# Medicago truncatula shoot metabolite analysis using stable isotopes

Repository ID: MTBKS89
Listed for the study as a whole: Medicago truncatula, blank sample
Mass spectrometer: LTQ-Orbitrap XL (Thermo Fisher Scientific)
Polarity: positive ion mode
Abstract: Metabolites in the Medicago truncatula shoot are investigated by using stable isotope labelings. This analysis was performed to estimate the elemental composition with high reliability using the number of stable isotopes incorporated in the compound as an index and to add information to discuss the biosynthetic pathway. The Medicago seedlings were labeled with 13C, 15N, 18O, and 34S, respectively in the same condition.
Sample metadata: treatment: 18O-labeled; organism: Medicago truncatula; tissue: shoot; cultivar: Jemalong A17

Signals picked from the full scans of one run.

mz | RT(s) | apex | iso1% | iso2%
188.071 | 1041 | 2.5e7 | 12 | 2
571.275 | 1041 | 6.8e6 | 28 | 10
569.271 | 1041 | 1.3e6 | 31 | -
601.261 | 1043 | 7.4e5 | 25 | 12
384.212 | 1044 | 1.3e6 | 15 | 5
279.170 | 1053 | 7.6e6 | 15 | 1
277.166 | 1053 | 1.1e6 | 16 | 6
326.145 | 1069 | 8.2e5 | 11 | 15
433.135 | 1073 | 2.3e6 | 21 | 12
340.161 | 1085 | 2.2e6 | 14 | 12
311.185 | 1085 | 1.3e6 | 16 | -
321.156 | 1087 | 1.1e6 | 15 | -
312.166 | 1095 | 2.2e6 | 13 | 6
317.121 | 1095 | 1.4e6 | 13 | 6
295.139 | 1095 | 1.1e6 | 12 | 6
127.039 | 1108 | 8.7e5 | 11 | -
236.044 | 1110 | 1.5e6 | 23 | -
433.135 | 1111 | 4.9e7 | 21 | 15
455.117 | 1111 | 1.0e7 | 20 | 13
887.244 | 1111 | 2.7e6 | 38 | 31
865.262 | 1111 | 2.1e6 | 37 | 32
127.039 | 1111 | 1.6e6 | 6 | 3
478.193 | 1111 | 1.3e6 | 18 | 12
397.108 | 1111 | 1.1e6 | 35 | -
772.289 | 1111 | 1.1e6 | 32 | 26
882.289 | 1111 | 1.0e6 | 35 | 30
340.161 | 1113 | 1.1e7 | 15 | 12
662.288 | 1113 | 3.6e6 | 30 | 27
345.116 | 1113 | 3.0e6 | 15 | 11
667.243 | 1113 | 1.4e6 | 25 | 26
249.061 | 1113 | 1.4e6 | 11 | 10
443.226 | 1117 | 1.7e6 | 21 | 6
216.087 | 1119 | 1.1e6 | 11 | 3
279.170 | 1125 | 9.6e6 | 14 | 1
277.166 | 1125 | 1.1e6 | 16 | 12
261.145 | 1143 | 7.2e5 | 12 | 4
364.124 | 1149 | 3.2e6 | 15 | 10
369.080 | 1149 | 9.6e5 | 17 | 10
378.153 | 1153 | 1.1e6 | 17 | -
311.185 | 1157 | 7.1e5 | 16 | -
302.124 | 1161 | 1.5e6 | 15 | -
304.128 | 1161 | 1.2e6 | 15 | 24
406.208 | 1165 | 1.4e6 | 18 | 6
227.128 | 1165 | 1.2e6 | 12 | 3
411.163 | 1165 | 8.2e5 | 18 | -
434.203 | 1170 | 1.1e6 | 20 | 7
439.195 | 1172 | 1.0e6 | 20 | 19
441.153 | 1174 | 7.4e5 | 22 | 10
309.097 | 1177 | 3.6e6 | 16 | 8
213.162 | 1177 | 3.3e6 | 25 | 2
211.158 | 1177 | 1.4e6 | 24 | -
307.093 | 1177 | 1.4e6 | 15 | 2
412.257 | 1179 | 3.9e6 | 20 | 4
410.253 | 1179 | 2.2e6 | 23 | -
417.212 | 1179 | 1.3e6 | 21 | 5
233.177 | 1179 | 8.6e5 | 14 | -
415.208 | 1179 | 8.0e5 | 20 | -
340.161 | 1183 | 1.6e6 | 15 | 14
345.116 | 1183 | 7.7e5 | 14 | 14
391.210 | 1187 | 4.1e6 | 21 | -
393.215 | 1187 | 3.6e6 | 19 | 6
229.157 | 1187 | 1.4e6 | 17 | -
389.206 | 1187 | 1.3e6 | 20 | -
231.162 | 1187 | 1.1e6 | 15 | -
413.192 | 1187 | 9.0e5 | 18 | -
415.197 | 1187 | 7.7e5 | 22 | 4
609.134 | 1210 | 7.6e5 | 29 | 89
335.134 | 1212 | 1.1e6 | 15 | 29
395.191 | 1220 | 1.0e6 | 17 | 9
281.160 | 1224 | 5.0e6 | 13 | 6
303.142 | 1224 | 3.9e6 | 14 | 6
298.186 | 1224 | 3.0e6 | 12 | 6
119.107 | 1224 | 2.7e6 | 7 | -
326.217 | 1224 | 1.8e6 | 15 | 11
180.570 | 1224 | 7.8e5 | 16 | -
351.157 | 1233 | 2.3e6 | 19 | 2
349.153 | 1233 | 1.3e6 | 21 | -
145.122 | 1241 | 7.8e5 | 12 | -
307.175 | 1243 | 1.8e6 | 15 | 7
352.233 | 1243 | 1.4e6 | 20 | 6
329.157 | 1243 | 1.3e6 | 15 | 5
340.160 | 1248 | 4.7e6 | 14 | 12
345.116 | 1248 | 2.2e6 | 15 | 11
201.557 | 1248 | 1.0e6 | 16 | -
691.299 | 1252 | 3.4e6 | 37 | 68
687.290 | 1252 | 8.8e5 | 44 | -
689.294 | 1254 | 2.2e6 | 38 | -
520.232 | 1256 | 9.3e5 | 31 | -
307.175 | 1258 | 1.5e6 | 14 | 5
352.233 | 1258 | 1.3e6 | 16 | 6
329.157 | 1258 | 1.0e6 | 14 | 5
145.122 | 1258 | 7.9e5 | 8 | -
477.211 | 1267 | 9.1e5 | 23 | 82
403.208 | 1270 | 9.7e5 | 21 | 12
389.195 | 1271 | 9.1e5 | 23 | 15
332.153 | 1273 | 1.7e6 | 16 | 4
211.158 | 1275 | 3.9e6 | 19 | 5
498.257 | 1276 | 1.5e7 | 24 | 11
213.162 | 1276 | 1.3e7 | 14 | 1
496.253 | 1276 | 7.5e6 | 25 | -
